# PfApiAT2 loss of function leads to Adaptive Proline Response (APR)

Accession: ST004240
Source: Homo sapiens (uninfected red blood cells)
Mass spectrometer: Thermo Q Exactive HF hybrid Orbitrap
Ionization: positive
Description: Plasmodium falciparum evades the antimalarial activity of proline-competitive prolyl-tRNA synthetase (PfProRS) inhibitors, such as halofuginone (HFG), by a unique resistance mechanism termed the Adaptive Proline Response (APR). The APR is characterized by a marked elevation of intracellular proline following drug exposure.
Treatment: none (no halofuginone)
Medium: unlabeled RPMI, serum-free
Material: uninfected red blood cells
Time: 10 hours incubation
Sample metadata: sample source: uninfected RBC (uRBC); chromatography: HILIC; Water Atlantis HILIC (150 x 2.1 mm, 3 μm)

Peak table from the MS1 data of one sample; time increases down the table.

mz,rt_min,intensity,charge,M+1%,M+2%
83.060,4.93,4.8e5,1,7,-
83.060,4.96,4.8e5,-,-,-
122.097,4.97,1.8e6,1,8,-
80.948,4.99,4.0e5,-,-,-
718.537,5.01,8.4e5,-,-,-
578.522,5.01,7.6e5,1,24,5
742.537,5.01,5.5e5,1,40,29
720.552,5.01,5.4e5,1,45,11
701.510,5.01,2.4e5,1,43,-
714.506,5.02,6.0e5,-,-,-
104.107,5.02,5.3e5,-,-,-
577.519,5.03,1.8e6,-,-,-
435.359,5.03,3.7e5,1,29,-
551.504,5.03,3.3e5,1,32,12
740.521,5.03,2.3e5,-,-,-
575.503,5.03,2.1e6,1,42,-
690.505,5.03,1.5e6,1,42,-
603.535,5.03,1.2e6,1,40,-
599.503,5.03,9.8e5,1,50,-
601.519,5.03,5.8e5,1,48,-
716.521,5.03,5.4e5,1,39,-
605.551,5.03,5.3e5,1,34,10
719.540,5.03,3.9e5,-,-,-
625.518,5.03,3.7e5,1,41,-
715.509,5.03,2.8e5,-,-,-
673.479,5.03,2.3e5,1,38,-
692.521,5.03,9.4e5,1,41,13
549.488,5.04,2.4e5,1,32,-
147.076,5.04,1.4e6,1,6,-
227.033,5.04,9.3e5,-,-,-
164.092,5.04,4.8e5,1,7,-
150.076,5.04,2.3e5,-,-,-
198.097,5.05,8.8e5,-,-,-
180.086,5.05,8.0e5,1,7,-
145.049,5.05,5.3e5,-,-,-
449.148,5.05,4.8e5,1,23,-
466.175,5.05,4.8e5,1,19,-
127.039,5.05,4.1e5,-,-,-
187.060,5.05,3.8e5,-,-,-
97.029,5.05,2.8e5,-,-,-
169.049,5.05,2.7e5,-,-,-
667.184,5.05,2.6e5,1,36,-
214.100,5.05,2.5e5,-,-,-
652.152,5.05,1.2e6,1,36,30
223.081,5.05,5.8e5,1,8,-
258.118,5.05,2.3e5,-,-,-
165.087,5.05,2.3e5,-,-,-
286.149,5.06,3.0e5,-,-,-
203.052,5.06,2.8e5,-,-,-
651.144,5.06,8.9e5,-,-,-
77.466,5.06,5.4e5,-,-,-
98.512,5.06,5.0e5,-,-,-
143.154,5.06,4.5e5,1,13,-
268.104,5.06,2.5e5,-,-,-
695.215,5.07,7.8e5,1,38,-
725.242,5.07,5.4e5,1,59,39
223.988,5.07,3.1e5,-,-,-
167.154,5.07,3.1e5,1,16,-
139.123,5.07,2.6e5,-,-,-
77.465,5.08,2.3e5,-,-,-
171.185,5.08,3.9e5,1,12,-
118.065,5.09,9.6e5,-,-,-
141.958,5.09,7.3e5,-,-,-
104.107,5.09,5.8e5,1,6,-
209.103,5.09,3.4e5,-,-,-
184.985,5.09,2.5e5,-,-,-
266.124,5.09,2.3e5,-,-,-
100.112,5.09,3.1e5,-,-,-
130.159,5.11,6.5e5,-,-,-
118.065,5.13,9.8e5,-,-,-
263.073,5.13,3.6e5,-,-,-
214.100,5.13,2.9e5,-,-,-
141.958,5.15,7.7e5,-,-,-
101.071,5.16,4.7e5,-,-,-
75.100,5.16,7.6e5,-,-,-
118.065,5.17,9.4e5,-,-,-
75.100,5.18,7.6e5,-,-,-
118.065,5.20,1.0e6,-,-,-
300.201,5.21,4.5e5,-,-,-
163.133,5.22,1.8e6,-,-,-
283.175,5.22,4.8e5,1,17,-
100.076,5.22,2.3e5,-,-,-
75.100,5.23,6.2e5,-,-,-
521.327,5.23,2.3e5,2,55,-
214.100,5.25,2.9e5,-,-,-
305.157,5.26,2.3e5,-,-,-
214.079,5.27,4.2e5,-,-,-
125.071,5.28,2.7e5,-,-,-
670.182,5.29,4.6e5,-,-,-
654.148,5.29,2.5e5,-,-,-
505.389,5.29,2.7e5,1,23,-
214.081,5.30,4.1e5,-,-,-
130.159,5.31,8.2e5,1,9,-
104.107,5.31,7.8e5,-,-,-
653.141,5.31,3.4e5,-,-,-
80.948,5.31,2.5e5,-,-,-
118.086,5.31,2.4e5,-,-,-
163.133,5.32,1.7e6,-,-,-
230.140,5.33,1.9e6,-,-,-
87.055,5.33,3.0e5,-,-,-
118.065,5.34,9.8e5,-,-,-
674.134,5.34,7.0e5,1,42,37
130.159,5.35,5.3e5,-,-,-
102.128,5.36,1.5e6,-,-,-
141.958,5.36,9.5e5,-,-,-
101.071,5.36,5.7e5,1,5,-
146.081,5.36,3.3e5,-,-,-
83.060,5.36,3.2e5,-,-,-
123.081,5.36,3.0e5,-,-,-
231.143,5.36,2.4e5,-,-,-
163.133,5.36,1.6e6,-,-,-
684.163,5.38,6.0e5,-,-,-
102.128,5.38,1.2e6,-,-,-
214.100,5.39,2.6e5,-,-,-
141.958,5.39,8.2e5,-,-,-
104.107,5.39,1.1e6,-,-,-
116.071,5.39,2.6e5,-,-,-
550.629,5.40,3.0e5,-,-,-
685.166,5.40,2.4e5,-,-,-
98.512,5.42,1.8e6,-,-,-
159.969,5.42,6.8e5,-,-,-
137.046,5.42,2.3e5,-,-,-
669.179,5.42,1.2e6,-,-,-
118.065,5.42,8.8e5,-,-,-
774.541,5.43,1.5e6,1,45,-
131.930,5.45,7.1e5,-,-,-
213.983,5.45,2.3e5,-,-,-
182.985,5.45,1.7e6,-,-,-
284.331,5.45,9.7e5,1,21,-
110.020,5.45,8.4e5,-,-,-
83.616,5.45,7.9e5,-,-,-
83.615,5.45,3.1e5,-,-,-
83.392,5.45,2.7e5,-,-,-
748.526,5.46,1.9e6,1,50,-
83.728,5.46,3.3e5,-,-,-
484.282,5.46,2.7e5,-,-,-
738.542,5.47,5.1e5,-,-,-
98.512,5.47,1.7e6,-,-,-
172.956,5.47,1.2e6,-,-,-
113.964,5.47,5.8e5,-,-,-
174.953,5.47,3.6e5,-,-,-
792.552,5.49,1.4e6,1,44,-
790.536,5.49,1.3e6,1,47,-
760.583,5.49,4.7e5,-,-,-
187.225,5.49,4.6e5,-,-,-
788.520,5.49,4.5e5,-,-,-
80.502,5.49,3.0e5,-,-,-
794.567,5.50,1.4e6,1,50,-
722.511,5.50,7.2e5,1,49,-
118.065,5.51,8.9e5,-,-,-
796.583,5.51,8.7e5,1,49,13
85.394,5.51,3.9e5,-,-,-
85.170,5.51,2.7e5,-,-,-
82.279,5.52,2.9e5,-,-,-
163.133,5.52,1.4e6,-,-,-
755.575,5.52,8.1e5,1,31,-
782.600,5.52,6.9e5,1,50,-
138.055,5.52,6.8e5,-,-,-
730.573,5.53,1.0e6,1,46,11
728.558,5.53,9.1e5,1,46,-
82.279,5.53,6.1e5,-,-,-
762.504,5.53,3.2e5,1,48,-
82.390,5.53,2.6e5,-,-,-
82.278,5.53,2.4e5,-,-,-
726.540,5.54,1.6e6,1,48,-
738.506,5.55,1.3e6,1,51,-
214.085,5.55,6.3e5,-,-,-
771.567,5.55,3.3e5,-,-,-
702.542,5.55,1.6e6,1,40,12
168.065,5.56,3.1e5,-,-,-
136.062,5.56,8.5e5,-,-,-
700.526,5.56,7.9e5,1,47,-
163.133,5.57,1.4e6,-,-,-
244.079,5.57,1.2e6,-,-,-
242.284,5.57,6.5e5,1,18,-
82.503,5.57,3.9e5,-,-,-
360.362,5.58,5.3e5,1,28,-
344.227,5.58,4.3e5,-,-,-
79.836,5.58,3.5e5,-,-,-
204.087,5.59,1.8e6,-,-,-
186.076,5.59,9.8e5,-,-,-
138.055,5.59,8.6e5,-,-,-
222.097,5.59,3.6e5,-,-,-
118.065,5.59,8.9e5,-,-,-
669.179,5.59,5.1e5,1,36,33
136.062,5.60,2.1e6,1,7,-
79.836,5.60,5.7e5,-,-,-
577.519,5.60,4.7e5,1,46,11
79.948,5.60,2.3e5,-,-,-
714.506,5.60,1.1e6,1,45,-
79.612,5.60,4.2e5,-,-,-
575.503,5.60,2.6e5,1,40,-
141.958,5.62,1.8e6,1,2,7
159.969,5.62,7.5e5,-,-,-
98.512,5.62,5.9e5,-,-,-
172.956,5.62,5.2e5,-,-,-
131.930,5.62,3.4e5,-,-,-
113.964,5.62,3.4e5,-,-,-
184.986,5.62,2.7e5,-,-,-
690.505,5.64,9.8e5,1,44,-
